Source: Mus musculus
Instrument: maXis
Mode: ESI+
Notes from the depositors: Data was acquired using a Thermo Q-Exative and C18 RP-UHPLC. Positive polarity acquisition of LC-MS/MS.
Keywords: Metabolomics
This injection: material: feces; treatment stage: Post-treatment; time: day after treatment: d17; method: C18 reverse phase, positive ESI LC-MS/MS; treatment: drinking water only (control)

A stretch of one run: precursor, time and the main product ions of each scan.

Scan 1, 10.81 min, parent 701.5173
mz[701.5183]=100
mz[682.8336]=2
mz[682.5049]=3
mz[682.1686]=3
mz[525.3881]=2
mz[503.3551]=2
mz[496.3558]=3
mz[489.3564]=2
mz[467.3370]=3
mz[460.3287]=2
mz[438.3142]=2
mz[380.2643]=3
mz[157.1312]=2
mz[117.0966]=3

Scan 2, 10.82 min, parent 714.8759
mz[679.4987]=17
mz[668.4953]=34
mz[668.1617]=63
mz[667.8274]=84
mz[667.4924]=100
mz[511.3658]=18
mz[505.3684]=18
mz[482.3471]=14
mz[477.3318]=13
mz[467.3366]=13
mz[453.3194]=17
mz[424.2953]=14
mz[389.2710]=16
mz[117.0984]=14

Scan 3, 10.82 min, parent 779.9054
mz[779.9078]=100
mz[731.8710]=7
mz[731.5381]=8
mz[731.2013]=7
mz[730.8711]=3
mz[716.5245]=4
mz[716.2015]=3
mz[668.4966]=2
mz[668.1653]=4
mz[667.8286]=6
mz[667.4899]=3
mz[496.3664]=2
mz[490.3354]=2
mz[403.7722]=2

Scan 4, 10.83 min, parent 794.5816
mz[794.5813]=100
mz[745.8795]=7
mz[730.8702]=3
mz[716.5128]=4
mz[716.1924]=5
mz[701.8544]=4
mz[667.8131]=3
mz[667.4868]=6
mz[491.3553]=3
mz[432.2934]=3
mz[389.2702]=3
mz[179.1264]=5
mz[175.1434]=3
mz[117.1004]=3

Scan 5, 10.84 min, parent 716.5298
mz[716.5298]=100
mz[668.1609]=3
mz[667.8290]=2
mz[667.4944]=2
mz[511.3641]=1
mz[505.3621]=1
mz[496.3624]=1
mz[447.3194]=1
mz[438.3119]=1
mz[424.2929]=1
mz[409.2861]=1
mz[389.2709]=1
mz[380.2706]=1
mz[361.2400]=1

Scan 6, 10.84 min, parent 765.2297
mz[765.2297]=100
mz[753.5548]=2
mz[729.5338]=2
mz[717.5298]=5
mz[717.1978]=7
mz[716.8599]=12
mz[716.5284]=16
mz[716.1951]=10
mz[667.8362]=3
mz[584.4136]=2
mz[511.3659]=3
mz[446.3147]=3
mz[366.2598]=2
mz[133.0962]=2

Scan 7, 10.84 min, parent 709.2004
mz[686.8395]=37
mz[668.1569]=37
mz[667.8271]=97
mz[667.4925]=100
mz[540.3862]=32
mz[496.3552]=42
mz[482.3405]=37
mz[453.3199]=41
mz[447.3176]=35
mz[438.3096]=42
mz[424.2983]=38
mz[395.2725]=78
mz[380.7712]=30
mz[186.1341]=39

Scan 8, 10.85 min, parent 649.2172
mz[649.2164]=100
mz[647.4665]=17
mz[644.8006]=7
mz[621.4535]=7
mz[563.3983]=10
mz[532.3766]=7
mz[461.3196]=9
mz[451.8186]=7
mz[447.3121]=9
mz[432.2873]=8
mz[397.2685]=11
mz[176.7925]=6
mz[165.1077]=7
mz[115.0829]=11

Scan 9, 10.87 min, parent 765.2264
mz[765.2285]=100
mz[729.7657]=2
mz[717.8610]=2
mz[717.5272]=3
mz[717.1980]=3
mz[716.8575]=9
mz[716.5248]=5
mz[716.1954]=6
mz[468.8181]=3
mz[446.8086]=2
mz[438.3138]=2
mz[366.2412]=2
mz[347.2151]=1
mz[175.1411]=1

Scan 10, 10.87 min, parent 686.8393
mz[686.8391]=100
mz[683.1765]=2
mz[679.5024]=3
mz[670.9816]=3
mz[668.1599]=3
mz[667.8257]=7
mz[667.4943]=6
mz[505.3578]=4
mz[496.3508]=2
mz[467.8358]=2
mz[447.3198]=3
mz[389.2683]=2
mz[380.7698]=2
mz[313.2187]=2

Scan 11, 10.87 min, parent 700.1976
mz[697.5056]=94
mz[697.2501]=89
mz[696.9987]=68
mz[696.7472]=73
mz[496.3533]=87
mz[491.3519]=72
mz[489.3473]=94
mz[460.3246]=93
mz[438.3120]=100
mz[433.3019]=71
mz[431.3008]=80
mz[389.2731]=73
mz[375.2568]=74
mz[373.2585]=72

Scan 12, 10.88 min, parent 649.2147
mz[649.2123]=100
mz[647.4790]=13
mz[645.5054]=8
mz[634.4541]=10
mz[511.3579]=10
mz[505.3439]=13
mz[504.3491]=11
mz[483.3448]=11
mz[433.2997]=10
mz[403.2572]=10
mz[389.2686]=9
mz[371.2672]=7
mz[352.2330]=9
mz[166.1025]=8

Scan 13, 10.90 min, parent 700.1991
mz[697.2467]=70
mz[696.9971]=52
mz[696.7490]=79
mz[679.4979]=73
mz[496.3564]=77
mz[489.3491]=100
mz[447.3179]=61
mz[438.3122]=69
mz[433.3025]=69
mz[431.3013]=54
mz[409.2884]=80
mz[402.7818]=56
mz[389.2726]=70
mz[375.2572]=67

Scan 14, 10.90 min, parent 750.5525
mz[750.5533]=100
mz[737.5532]=2
mz[731.2137]=2
mz[703.1828]=2
mz[702.5154]=8
mz[702.1846]=8
mz[701.8491]=8
mz[701.5154]=4
mz[687.1763]=2
mz[467.3376]=2
mz[460.3334]=2
mz[453.3052]=2
mz[438.3093]=2
mz[417.2819]=2

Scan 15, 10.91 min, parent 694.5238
mz[554.4013]=51
mz[496.8584]=58
mz[496.3561]=75
mz[489.3495]=88
mz[467.3345]=83
mz[460.3282]=100
mz[447.3144]=71
mz[438.3126]=59
mz[431.3063]=74
mz[409.7971]=62
mz[402.2808]=76
mz[375.2558]=77
mz[179.1275]=52
mz[117.0974]=57

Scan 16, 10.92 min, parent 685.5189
mz[679.4993]=55
mz[621.4473]=100
mz[563.4068]=52
mz[505.3624]=64
mz[496.3580]=51
mz[467.3345]=75
mz[447.3171]=80
mz[438.3116]=53
mz[409.7895]=48
mz[409.2904]=68
mz[389.2712]=86
mz[380.2645]=65
mz[351.2440]=50
mz[186.1355]=46

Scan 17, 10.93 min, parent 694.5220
mz[554.4020]=57
mz[525.3801]=71
mz[496.3573]=60
mz[489.3467]=71
mz[467.3338]=69
mz[438.3093]=54
mz[433.3013]=59
mz[431.3009]=58
mz[409.2901]=100
mz[402.2784]=53
mz[389.2689]=69
mz[380.2651]=67
mz[373.2585]=76
mz[175.1409]=51

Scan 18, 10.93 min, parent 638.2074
mz[638.2084]=100
mz[573.1536]=10
mz[565.0344]=10
mz[533.3799]=16
mz[511.3693]=10
mz[490.3520]=10
mz[447.8368]=10
mz[437.8117]=13
mz[431.2986]=10
mz[411.2770]=10
mz[367.2222]=10
mz[230.9991]=14
mz[133.0958]=13
mz[130.0742]=10

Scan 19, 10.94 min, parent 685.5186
mz[679.4962]=93
mz[621.4509]=64
mz[563.4031]=71
mz[525.3738]=57
mz[496.3533]=82
mz[467.3326]=88
mz[447.3157]=65
mz[438.8105]=63
mz[438.3062]=100
mz[409.2865]=91
mz[389.2699]=59
mz[380.2652]=61
mz[313.2135]=57
mz[117.0981]=83

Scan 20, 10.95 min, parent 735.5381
mz[735.5392]=100
mz[731.8657]=4
mz[716.8423]=5
mz[716.1956]=3
mz[688.1805]=4
mz[687.8373]=14
mz[687.5039]=22
mz[687.1686]=38
mz[686.8404]=18
mz[651.4634]=3
mz[563.4066]=3
mz[554.3997]=3
mz[496.3512]=3
mz[477.3309]=3

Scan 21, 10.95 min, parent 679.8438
mz[612.9424]=48
mz[554.3997]=60
mz[496.8572]=50
mz[496.3556]=58
mz[467.3316]=99
mz[447.3196]=89
mz[438.8108]=66
mz[438.3097]=98
mz[409.7896]=50
mz[409.2902]=100
mz[389.2733]=63
mz[380.2623]=97
mz[186.1332]=56
mz[175.1414]=61

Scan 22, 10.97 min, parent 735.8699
mz[735.8719]=100
mz[733.2038]=2
mz[716.5260]=2
mz[716.1885]=4
mz[688.1714]=3
mz[687.8414]=5
mz[687.5059]=12
mz[687.1689]=10
mz[686.8365]=8
mz[598.4343]=2
mz[540.8751]=2
mz[540.3820]=2
mz[482.3421]=2
mz[117.0990]=2

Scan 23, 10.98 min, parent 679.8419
mz[505.3571]=45
mz[496.8574]=37
mz[496.3554]=51
mz[467.3299]=100
mz[447.3174]=51
mz[438.8117]=51
mz[438.3104]=60
mz[409.2882]=77
mz[389.2704]=61
mz[380.2668]=58
mz[331.2237]=38
mz[233.1862]=37
mz[175.1422]=39
mz[117.0961]=43

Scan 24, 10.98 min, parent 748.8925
mz[702.8469]=19
mz[702.5129]=45
mz[702.1833]=65
mz[701.8450]=57
mz[701.5111]=100
mz[563.3989]=27
mz[562.3928]=26
mz[533.3747]=22
mz[496.8549]=20
mz[496.3526]=19
mz[475.3293]=20
mz[467.8403]=23
mz[447.3144]=25
mz[438.8080]=19

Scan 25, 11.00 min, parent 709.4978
mz[707.9860]=9
mz[707.7493]=8
mz[707.5019]=10
mz[706.5052]=5
mz[706.1731]=6
mz[705.8422]=5
mz[688.4971]=5
mz[688.1705]=14
mz[687.8364]=27
mz[687.5016]=71
mz[687.2573]=5
mz[687.1675]=100
mz[686.8323]=83

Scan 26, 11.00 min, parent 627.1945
mz[627.1987]=100
mz[624.4075]=42
mz[605.9252]=17
mz[525.8672]=22
mz[489.8524]=19
mz[482.3311]=18
mz[438.3114]=33
mz[437.8051]=18
mz[405.2669]=20
mz[402.2838]=18
mz[360.2330]=20
mz[313.7247]=19
mz[218.9396]=17
mz[79.0682]=17

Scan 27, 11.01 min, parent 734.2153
mz[731.1855]=15
mz[688.5027]=16
mz[688.1755]=14
mz[687.8351]=45
mz[687.5015]=83
mz[687.1672]=100
mz[686.8331]=97
mz[496.3552]=12
mz[453.3127]=11
mz[447.3135]=12
mz[438.3104]=12
mz[395.2635]=11
mz[389.2696]=14
mz[259.1829]=11

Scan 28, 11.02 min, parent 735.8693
mz[735.8682]=100
mz[733.5099]=1
mz[733.2662]=1
mz[688.1760]=1
mz[687.8359]=2
mz[687.4996]=6
mz[687.1672]=6
mz[686.8306]=4
mz[621.4490]=1
mz[453.3128]=1
mz[447.3120]=1
mz[438.3088]=1
mz[424.2911]=2
mz[409.2889]=1

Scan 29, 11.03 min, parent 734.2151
mz[688.1702]=19
mz[687.8359]=43
mz[687.5017]=69
mz[687.1671]=96
mz[686.8333]=100
mz[505.3564]=12
mz[482.3309]=15
mz[467.3297]=12
mz[453.3106]=15
mz[438.3048]=14
mz[424.2944]=16
mz[409.2869]=13
mz[395.7708]=15
mz[395.2694]=12

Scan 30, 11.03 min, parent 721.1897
mz[721.1926]=100
mz[718.5087]=3
mz[702.1782]=3
mz[701.8430]=10
mz[701.5060]=12
mz[687.0027]=4
mz[665.4871]=3
mz[467.3254]=3
mz[460.3241]=3
mz[447.3120]=5
mz[402.2854]=3
mz[389.2678]=3
mz[375.2494]=3
mz[117.0971]=3

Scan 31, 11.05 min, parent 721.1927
mz[721.1931]=100
mz[719.2480]=2
mz[719.0175]=2
mz[702.1758]=3
mz[701.8425]=3
mz[701.5057]=4
mz[563.4116]=2
mz[489.8469]=2
mz[489.3380]=3
mz[438.3099]=2
mz[431.3002]=2
mz[186.1326]=2
mz[179.1254]=2
mz[117.0973]=2

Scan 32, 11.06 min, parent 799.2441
mz[799.2444]=100
mz[751.2101]=7
mz[750.8809]=15
mz[750.5425]=12
mz[750.2091]=14
mz[735.8688]=6
mz[735.5327]=3
mz[687.8348]=5
mz[687.4991]=7
mz[687.1622]=11
mz[686.8306]=5
mz[477.3237]=4
mz[410.7699]=4
mz[400.2751]=4

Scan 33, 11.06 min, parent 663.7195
mz[663.7195]=100
mz[661.4773]=7
mz[660.2023]=11
mz[659.9825]=6
mz[656.4614]=6
mz[584.4171]=7
mz[519.3643]=6
mz[512.3535]=8
mz[504.8424]=7
mz[497.3513]=7
mz[425.2822]=8
mz[424.2962]=9
mz[367.2287]=6
mz[255.0764]=6

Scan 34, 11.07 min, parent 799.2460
mz[799.2455]=100
mz[751.2036]=5
mz[750.8771]=9
mz[750.5512]=8
mz[750.2078]=5
mz[735.8686]=4
mz[721.1873]=4
mz[687.4988]=7
mz[687.1660]=8
mz[490.3274]=4
mz[468.3260]=5
mz[389.2621]=5
mz[197.1219]=4
mz[87.0468]=4

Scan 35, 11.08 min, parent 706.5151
mz[706.5159]=100
mz[688.1629]=5
mz[687.8302]=11
mz[687.5022]=29
mz[687.1685]=45
mz[686.8322]=52
mz[681.4703]=4
mz[679.4902]=4
mz[505.3512]=4
mz[496.8560]=5
mz[495.8563]=4
mz[467.3296]=6
mz[447.3094]=8
mz[331.2211]=5

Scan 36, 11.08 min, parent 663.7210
mz[663.7239]=100
mz[596.4094]=7
mz[576.4025]=10
mz[518.3951]=10
mz[475.8294]=8
mz[466.3209]=7
mz[424.2915]=7
mz[418.2716]=9
mz[411.2932]=7
mz[393.2734]=7
mz[350.2256]=7
mz[316.2112]=7
mz[255.0710]=7
mz[87.0542]=7

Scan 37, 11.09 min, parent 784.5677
mz[784.5701]=100
mz[778.8132]=2
mz[736.8693]=4
mz[736.5322]=8
mz[736.1985]=13
mz[735.8713]=19
mz[735.5276]=9
mz[721.5319]=2
mz[687.1626]=3
mz[540.3726]=3
mz[453.3210]=3
mz[446.3059]=3
mz[409.2909]=3
mz[197.1237]=3

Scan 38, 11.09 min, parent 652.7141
mz[652.7141]=100
mz[649.9526]=9
mz[649.4600]=14
mz[649.1976]=15
mz[648.7935]=12
mz[648.7266]=9
mz[635.0621]=9
mz[606.4056]=11
mz[533.8749]=9
mz[496.3522]=16
mz[446.3073]=12
mz[381.2510]=13
mz[337.2849]=9
mz[115.0846]=9

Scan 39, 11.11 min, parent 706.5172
mz[706.5179]=100
mz[687.8336]=3
mz[687.5027]=7
mz[687.1722]=14
mz[686.8317]=14
mz[641.9489]=2
mz[563.4048]=3
mz[505.3500]=3
mz[496.3587]=3
mz[495.3385]=2
mz[467.3273]=3
mz[438.3087]=2
mz[233.1821]=2
mz[108.0956]=2

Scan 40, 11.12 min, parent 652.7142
mz[652.7128]=100
mz[628.9547]=8
mz[627.4449]=6
mz[591.9064]=6
mz[577.4002]=7
mz[570.3918]=8
mz[562.3969]=8
mz[518.3658]=7
mz[482.8426]=7
mz[418.2783]=6
mz[417.2839]=10
mz[395.7736]=9
mz[393.2302]=6
mz[388.2555]=9

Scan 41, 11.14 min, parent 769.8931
mz[769.8961]=100
mz[766.8785]=3
mz[750.2095]=3
mz[722.1965]=11
mz[721.8631]=11
mz[721.5281]=19
mz[721.1918]=18
mz[720.8600]=20
mz[706.5118]=5
mz[504.3586]=3
mz[475.8167]=3
mz[446.3036]=4
mz[255.1635]=4
mz[115.0813]=4

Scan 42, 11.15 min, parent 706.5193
mz[706.5201]=100
mz[687.1728]=2
mz[686.8362]=1
mz[505.3619]=2
mz[496.3549]=1
mz[467.8347]=2
mz[467.3333]=2
mz[447.3153]=2
mz[438.3127]=2
mz[409.2878]=2
mz[389.2697]=2
mz[380.2681]=2
mz[351.2456]=1
mz[117.0969]=1

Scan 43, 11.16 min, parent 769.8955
mz[769.8967]=100
mz[750.2211]=2
mz[722.5273]=4
mz[722.1979]=4
mz[721.8712]=8
mz[721.5269]=12
mz[721.1941]=15
mz[720.8637]=12
mz[706.5178]=3
mz[706.1708]=3
mz[511.3627]=2
mz[504.3535]=2
mz[446.3076]=2
mz[117.0993]=3

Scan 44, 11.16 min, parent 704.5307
mz[701.5137]=53
mz[679.4926]=65
mz[621.4514]=100
mz[525.8774]=55
mz[505.3596]=50
mz[496.8626]=51
mz[496.3557]=63
mz[467.3338]=76
mz[447.3148]=71
mz[438.3094]=70
mz[409.2876]=83
mz[389.2665]=58
mz[351.2429]=54
mz[157.1073]=49

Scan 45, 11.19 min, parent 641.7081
mz[641.7081]=100
mz[532.3667]=7
mz[512.3392]=10
mz[441.2990]=7
mz[432.3037]=7
mz[430.2889]=8
mz[423.2865]=10
mz[410.2911]=7
mz[410.2629]=10
mz[373.2659]=7
mz[327.2369]=7
mz[325.2288]=11
mz[177.1107]=12
mz[158.9725]=8

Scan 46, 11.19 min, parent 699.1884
mz[525.8784]=39
mz[525.3692]=64
mz[505.3568]=75
mz[496.3532]=67
mz[467.8333]=53
mz[467.3333]=100
mz[447.3146]=47
mz[438.3077]=90
mz[409.7854]=41
mz[409.2846]=85
mz[389.2686]=56
mz[380.2635]=41
mz[175.1417]=50
mz[117.0974]=50

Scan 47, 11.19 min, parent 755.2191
mz[755.2192]=100
mz[735.8703]=5
mz[735.5231]=9
mz[707.8633]=7
mz[707.5133]=5
mz[707.1900]=8
mz[706.8537]=32
mz[706.5184]=37
mz[706.1824]=25
mz[598.4221]=4
mz[467.3311]=6
mz[438.3091]=5
mz[203.0999]=4
mz[117.0921]=4

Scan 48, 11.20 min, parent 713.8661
mz[711.8423]=91
mz[711.4991]=100
mz[711.2567]=72
mz[711.0016]=58
mz[496.3543]=50
mz[467.3297]=97
mz[460.3245]=56
mz[447.3135]=58
mz[438.8097]=49
mz[438.3108]=55
mz[432.3038]=50
mz[409.7879]=81
mz[409.2874]=61
mz[375.2585]=50

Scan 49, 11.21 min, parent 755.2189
mz[755.2187]=100
mz[735.8699]=3
mz[707.5208]=7
mz[707.1852]=8
mz[706.8527]=16
mz[706.5172]=25
mz[706.4483]=3
mz[706.1805]=11
mz[569.3918]=2
mz[511.3602]=2
mz[482.8440]=2
mz[447.3132]=2
mz[438.3161]=2
mz[313.2077]=2

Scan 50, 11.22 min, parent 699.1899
mz[554.3980]=53
mz[525.3752]=47
mz[505.3538]=29
mz[496.3540]=63
mz[467.8367]=34
mz[467.3282]=100
mz[447.3145]=47
mz[439.3129]=30
mz[438.3083]=75
mz[409.7866]=42
mz[409.2859]=88
mz[389.2694]=38
mz[380.2640]=52
mz[233.1864]=34

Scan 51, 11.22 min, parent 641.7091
mz[641.7097]=100
mz[570.9008]=7
mz[505.3569]=8
mz[490.3422]=11
mz[476.8293]=8
mz[467.3366]=8
mz[439.3133]=9
mz[439.2842]=11
mz[380.2701]=13
mz[377.2418]=7
mz[373.2484]=11
mz[366.2583]=9
mz[343.2224]=7
mz[224.1391]=7

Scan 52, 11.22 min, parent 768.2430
mz[764.5763]=13
mz[722.1954]=18
mz[721.8546]=40
mz[721.5255]=56
mz[721.1964]=100
mz[720.8594]=63
mz[496.3535]=13
mz[475.3307]=14
mz[467.3324]=16
mz[446.3062]=12
mz[424.2849]=12
mz[417.2834]=17
mz[409.2882]=15
mz[361.2321]=13

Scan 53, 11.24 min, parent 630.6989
mz[630.6986]=100
mz[627.2109]=17
mz[571.3940]=16
mz[562.3865]=13
mz[445.2957]=13
mz[430.9813]=14
mz[409.2804]=21
mz[407.3080]=14
mz[388.2587]=21
mz[373.2559]=13
mz[262.9962]=17
mz[255.0709]=27
mz[218.9957]=14
mz[181.1280]=13

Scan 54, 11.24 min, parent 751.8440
mz[750.1991]=7
mz[707.5107]=12
mz[707.1846]=49
mz[706.8491]=68
mz[706.5175]=100
mz[706.1788]=82
mz[593.4085]=6
mz[467.3281]=6
mz[453.3118]=9
mz[447.3101]=6
mz[409.2891]=6
mz[395.2702]=7
mz[361.2362]=6
mz[186.1305]=6

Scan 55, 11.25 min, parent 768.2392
mz[764.8910]=24
mz[721.8643]=24
mz[721.5309]=52
mz[721.1940]=100
mz[720.8608]=92
mz[706.5109]=25
mz[563.4028]=28
mz[505.3583]=25
mz[475.3260]=40
mz[447.3129]=24
mz[446.3073]=38
mz[438.3069]=24
mz[433.2931]=33
mz[405.2629]=26

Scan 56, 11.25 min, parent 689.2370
mz[689.2382]=63
mz[687.5043]=45
mz[687.1676]=100
mz[686.8357]=75
mz[686.1612]=8
mz[685.7369]=11
mz[679.4881]=9
mz[512.3564]=8
mz[447.3264]=8
mz[433.2956]=8
mz[431.2785]=7
mz[329.2029]=7
mz[313.2134]=9
mz[108.0914]=7

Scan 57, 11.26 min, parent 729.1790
mz[726.5319]=6
mz[726.2054]=10
mz[725.8486]=8
mz[725.5167]=15
mz[707.8591]=6
mz[707.5227]=17
mz[707.1819]=31
mz[706.8500]=81
mz[706.7125]=5
mz[706.5991]=5
mz[706.5148]=87
mz[706.2941]=6
mz[706.1812]=100
mz[438.3003]=5

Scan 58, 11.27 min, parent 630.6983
mz[630.7000]=100
mz[581.8046]=8
mz[548.3765]=9
mz[532.3696]=7
mz[496.8466]=12
mz[487.3474]=7
mz[367.2370]=8
mz[349.1841]=7
mz[323.2062]=7
mz[295.2119]=8
mz[221.0330]=7
mz[209.1443]=7
mz[158.9694]=11
mz[144.0803]=8

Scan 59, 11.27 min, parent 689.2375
mz[689.2386]=97
mz[687.5026]=70
mz[687.1651]=100
mz[686.8337]=67
mz[686.4619]=14
mz[679.4896]=14
mz[563.3937]=14
mz[498.3366]=14
mz[447.3361]=15
mz[439.3031]=18
mz[425.7838]=17
mz[389.2787]=17
mz[186.1303]=19
mz[157.1289]=18

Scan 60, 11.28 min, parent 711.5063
mz[711.4980]=23
mz[708.1858]=19
mz[707.8525]=100
mz[707.5163]=45
mz[707.1863]=30
mz[547.3979]=16
mz[518.3698]=15
mz[496.3520]=22
mz[489.3440]=20
mz[467.3401]=15
mz[433.2979]=21
mz[431.3126]=16
mz[380.7761]=16
mz[373.2556]=18

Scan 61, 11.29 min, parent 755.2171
mz[755.2176]=100
mz[707.5172]=2
mz[707.1835]=3
mz[706.8521]=7
mz[706.5165]=6
mz[706.1799]=5
mz[621.4443]=1
mz[525.3790]=1
mz[460.3281]=1
mz[453.8193]=1
mz[453.3180]=1
mz[438.3127]=1
mz[424.7863]=1
mz[395.2668]=1

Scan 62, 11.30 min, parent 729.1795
mz[727.2192]=4
mz[726.5339]=9
mz[726.2818]=4
mz[726.1927]=7
mz[725.8596]=12
mz[725.5302]=17
mz[711.2440]=5
mz[708.1918]=4
mz[707.5203]=19
mz[707.3838]=4
mz[707.1848]=29
mz[706.8515]=67
mz[706.5161]=100
mz[706.1802]=76

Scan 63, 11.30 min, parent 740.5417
mz[740.5408]=100
mz[721.5318]=5
mz[721.1957]=3
mz[720.8542]=8
mz[519.3716]=3
mz[505.3626]=3
mz[489.3411]=3
mz[468.3294]=3
mz[467.8250]=3
mz[467.3239]=3
mz[409.2772]=3
mz[163.0077]=3
mz[161.1247]=3
mz[108.0923]=3

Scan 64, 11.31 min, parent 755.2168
mz[755.2178]=100
mz[709.5026]=2
mz[707.5052]=2
mz[707.1873]=3
mz[706.8505]=9
mz[706.5153]=6
mz[706.1854]=4
mz[679.4955]=1
mz[511.3677]=2
mz[467.3304]=2
mz[453.3205]=2
mz[409.2861]=1
mz[395.7763]=1
mz[395.2662]=2

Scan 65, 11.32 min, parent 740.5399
mz[740.5397]=100
mz[737.5302]=2
mz[721.5160]=2
mz[721.1917]=2
mz[720.8555]=2
mz[518.3746]=2
mz[467.3212]=2
mz[460.3225]=2
mz[433.3034]=2
mz[431.2994]=3
mz[306.2099]=2
mz[186.1302]=2
mz[117.0963]=2
mz[108.0922]=2

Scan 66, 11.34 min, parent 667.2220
mz[667.2231]=100
mz[664.4703]=7
mz[663.7265]=7
mz[614.7793]=7
mz[591.4094]=13
mz[590.3994]=10
mz[562.3989]=7
mz[395.2698]=11
mz[388.2680]=7
mz[373.2292]=6
mz[257.8367]=6
mz[226.9564]=9
mz[186.1327]=6
mz[177.1179]=9

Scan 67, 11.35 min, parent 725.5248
mz[725.5273]=100
mz[722.5146]=8
mz[722.2279]=6
mz[721.8597]=14
mz[721.5238]=7
mz[707.1856]=7
mz[706.8480]=27
mz[706.5121]=52
mz[706.1813]=40
mz[563.4138]=6
mz[505.3531]=6
mz[496.3477]=7
mz[467.3288]=6
mz[409.2935]=7

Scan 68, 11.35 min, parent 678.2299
mz[678.2291]=100
mz[667.0093]=9
mz[642.4595]=6
mz[549.3827]=7
mz[505.3501]=8
mz[460.3175]=9
mz[446.3014]=7
mz[433.2969]=6
mz[407.2402]=7
mz[374.7709]=8
mz[327.2351]=12
mz[255.1178]=6
mz[197.1259]=9
mz[166.0928]=7

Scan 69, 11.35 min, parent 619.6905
mz[619.6935]=100
mz[612.4155]=16
mz[605.2635]=14
mz[591.8253]=14
mz[576.0827]=15
mz[547.9019]=16
mz[496.3555]=19
mz[478.0168]=17
mz[461.1607]=15
mz[456.0052]=19
mz[371.2998]=16
mz[371.2565]=24
mz[266.9693]=23
mz[139.0491]=14

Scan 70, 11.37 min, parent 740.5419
mz[740.5421]=100
mz[737.0131]=1
mz[665.4741]=1
mz[605.4291]=1
mz[563.4023]=1
mz[518.8690]=1
mz[518.3781]=1
mz[489.3498]=1
mz[467.3379]=2
mz[460.3235]=2
mz[431.2982]=1
mz[409.2834]=1
mz[389.2661]=1
mz[331.2224]=1

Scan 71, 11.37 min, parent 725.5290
mz[725.5306]=100
mz[721.8589]=5
mz[707.1840]=4
mz[706.8525]=9
mz[706.5184]=11
mz[706.1819]=15
mz[689.4851]=4
mz[496.3608]=4
mz[467.3245]=4
mz[447.3134]=3
mz[438.3080]=5
mz[389.2661]=4
mz[380.2664]=3
mz[186.1375]=3

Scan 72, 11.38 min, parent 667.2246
mz[667.2257]=100
mz[664.2166]=5
mz[656.9562]=8
mz[636.4484]=7
mz[634.9570]=6
mz[629.1094]=8
mz[590.4449]=5
mz[547.3533]=5
mz[482.3274]=7
mz[439.3024]=7
mz[378.2555]=5
mz[317.2054]=7
mz[219.1488]=6
mz[158.9686]=6

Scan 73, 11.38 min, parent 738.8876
mz[737.2772]=57
mz[737.0171]=80
mz[736.7705]=68
mz[736.5193]=75
mz[735.8721]=65
mz[576.9172]=52
mz[547.3875]=50
mz[518.3665]=60
mz[496.3504]=100
mz[467.3301]=48
mz[447.3109]=81
mz[438.3058]=55
mz[431.2971]=96
mz[380.2655]=49

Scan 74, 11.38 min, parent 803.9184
mz[803.9163]=100
mz[756.5881]=4
mz[756.2321]=3
mz[755.8785]=4
mz[755.5506]=11
mz[755.2128]=10
mz[754.8783]=9
mz[740.5331]=4
mz[740.2016]=7
mz[504.8425]=4
mz[482.3317]=4
mz[430.8040]=3
mz[409.2899]=4
mz[186.1415]=3

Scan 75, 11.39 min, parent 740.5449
mz[740.5450]=100
mz[737.5402]=1
mz[737.2787]=2
mz[576.4153]=2
mz[489.3444]=2
mz[467.8281]=1
mz[460.8216]=2
mz[460.3235]=2
mz[431.2974]=2
mz[409.2878]=1
mz[402.2802]=2
mz[375.2530]=2
mz[313.2159]=2
mz[115.0786]=1

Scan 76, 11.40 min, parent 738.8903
mz[737.0198]=63
mz[736.7778]=60
mz[736.5289]=100
mz[735.8724]=60
mz[679.4952]=49
mz[665.4805]=66
mz[621.4521]=50
mz[547.3885]=58
mz[489.8504]=46
mz[467.3303]=70
mz[447.3122]=51
mz[438.3066]=96
mz[431.3009]=75
mz[380.2643]=57

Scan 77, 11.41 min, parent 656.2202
mz[656.2228]=100
mz[652.7608]=11
mz[606.4294]=16
mz[531.3729]=12
mz[519.3376]=11
mz[475.3318]=14
mz[439.3042]=16
mz[417.2920]=14
mz[410.2692]=22
mz[403.2693]=12
mz[383.2454]=11
mz[381.2515]=16
mz[157.1105]=11
mz[99.0848]=11

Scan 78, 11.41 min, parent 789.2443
mz[789.2462]=100
mz[741.5441]=14
mz[741.2051]=23
mz[740.8757]=20
mz[740.5407]=23
mz[740.2064]=12
mz[725.8712]=6
mz[562.3870]=5
mz[561.3754]=4
mz[533.3750]=4
mz[504.3504]=5
mz[467.3383]=7
mz[453.8034]=4
mz[197.1211]=4

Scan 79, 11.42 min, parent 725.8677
mz[725.8680]=100
mz[706.8487]=2
mz[706.5209]=2
mz[706.1789]=2
mz[621.4465]=1
mz[525.3751]=2
mz[505.3569]=2
mz[496.3536]=2
mz[447.3160]=2
mz[438.8104]=1
mz[438.3079]=2
mz[409.2855]=3
mz[389.2723]=3
mz[380.2621]=2

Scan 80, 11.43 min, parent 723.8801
mz[563.4078]=54
mz[525.3774]=78
mz[505.3594]=58
mz[496.8571]=70
mz[496.3544]=72
mz[467.8335]=56
mz[467.3333]=86
mz[447.3143]=100
mz[438.3108]=76
mz[409.2877]=87
mz[389.2723]=48
mz[380.2626]=73
mz[371.2567]=47
mz[342.2323]=51

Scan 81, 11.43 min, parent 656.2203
mz[656.2231]=100
mz[652.9639]=7
mz[536.7205]=8
mz[505.3564]=10
mz[453.3129]=8
mz[438.3189]=7
mz[424.2924]=8
mz[423.2955]=7
mz[410.2920]=7
mz[402.2844]=8
mz[401.9269]=7
mz[368.9310]=7
mz[366.2409]=7
mz[339.2239]=7

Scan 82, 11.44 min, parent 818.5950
mz[818.5988]=100
mz[804.1795]=11
mz[775.2504]=14
mz[774.5776]=28
mz[774.2294]=22
mz[740.5389]=13
mz[740.2087]=10
mz[726.1954]=12
mz[725.8587]=41
mz[725.5197]=18
mz[724.4629]=11
mz[505.3579]=12
mz[216.9830]=11
mz[180.1187]=10

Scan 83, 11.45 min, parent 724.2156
mz[721.5330]=46
mz[679.4934]=44
mz[554.3961]=41
mz[525.8847]=51
mz[525.3750]=57
mz[496.8537]=48
mz[496.3558]=61
mz[467.3311]=67
mz[447.3177]=48
mz[438.8114]=50
mz[438.3086]=53
mz[409.2910]=100
mz[389.2730]=43
mz[380.2653]=61

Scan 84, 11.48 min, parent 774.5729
mz[774.5729]=100
mz[755.2091]=6
mz[726.8755]=5
mz[726.5427]=15
mz[726.2009]=35
mz[725.8724]=44
mz[725.5378]=20
mz[706.8537]=5
mz[706.5092]=5
mz[627.4414]=5
mz[482.8399]=5
mz[467.3332]=5
mz[424.2911]=5
mz[342.2390]=5

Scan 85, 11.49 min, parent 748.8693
mz[746.8730]=10
mz[727.2062]=10
mz[726.8771]=29
mz[726.5372]=31
mz[726.3008]=6
mz[726.2084]=65
mz[725.8740]=88
mz[725.6542]=5
mz[725.5367]=100
mz[724.8170]=6
mz[720.7963]=5
mz[714.7608]=7
mz[707.1867]=8
mz[706.8427]=7

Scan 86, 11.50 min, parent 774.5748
mz[774.5754]=100
mz[727.5378]=3
mz[727.2181]=8
mz[726.8783]=9
mz[726.5389]=14
mz[726.2070]=34
mz[725.8738]=31
mz[725.5353]=16
mz[706.1870]=4
mz[511.8603]=3
mz[467.3437]=4
mz[438.8172]=3
mz[409.2936]=4
mz[380.2719]=3

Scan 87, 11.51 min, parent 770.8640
mz[726.8741]=18
mz[726.5411]=45
mz[726.2085]=73
mz[725.8716]=100
mz[725.5399]=71
mz[691.0304]=9
mz[651.4644]=7
mz[612.9562]=7
mz[535.3736]=7
mz[511.3628]=8
mz[482.8478]=8
mz[419.2880]=10
mz[409.2915]=11
mz[158.9713]=9

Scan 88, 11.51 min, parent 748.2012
mz[746.2535]=5
mz[745.8817]=5
mz[745.2189]=5
mz[744.5621]=5
mz[727.2097]=6
mz[726.8793]=18
mz[726.8727]=8
mz[726.5426]=41
mz[726.2070]=67
mz[726.0161]=5
mz[725.8723]=100
mz[725.5394]=49
mz[715.0017]=6
mz[714.7682]=5

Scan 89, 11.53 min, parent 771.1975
mz[769.5710]=9
mz[726.8729]=25
mz[726.5414]=37
mz[726.2875]=7
mz[726.2045]=91
mz[725.8713]=100
mz[725.6334]=7
mz[725.5385]=91
mz[583.4290]=7
mz[511.3571]=11
mz[482.3380]=10
mz[453.3173]=11
mz[410.2906]=7
mz[409.2885]=9

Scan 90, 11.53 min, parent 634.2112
mz[634.2137]=100
mz[556.8708]=21
mz[510.3970]=23
mz[427.2052]=24
mz[395.2694]=21
mz[352.2260]=22
mz[273.1277]=23
mz[265.0144]=20
mz[233.1817]=28
mz[207.1533]=24
mz[184.9896]=32
mz[163.0220]=25
mz[158.9724]=31
mz[137.1097]=21

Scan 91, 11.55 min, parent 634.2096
mz[634.2076]=100
mz[569.4047]=10
mz[547.3791]=9
mz[523.0176]=10
mz[511.3550]=9
mz[460.3211]=10
mz[431.3002]=11
mz[381.2727]=9
mz[327.0917]=10
mz[306.9533]=10
mz[273.1930]=10
mz[222.9368]=10
mz[163.0040]=13
mz[66.9575]=10
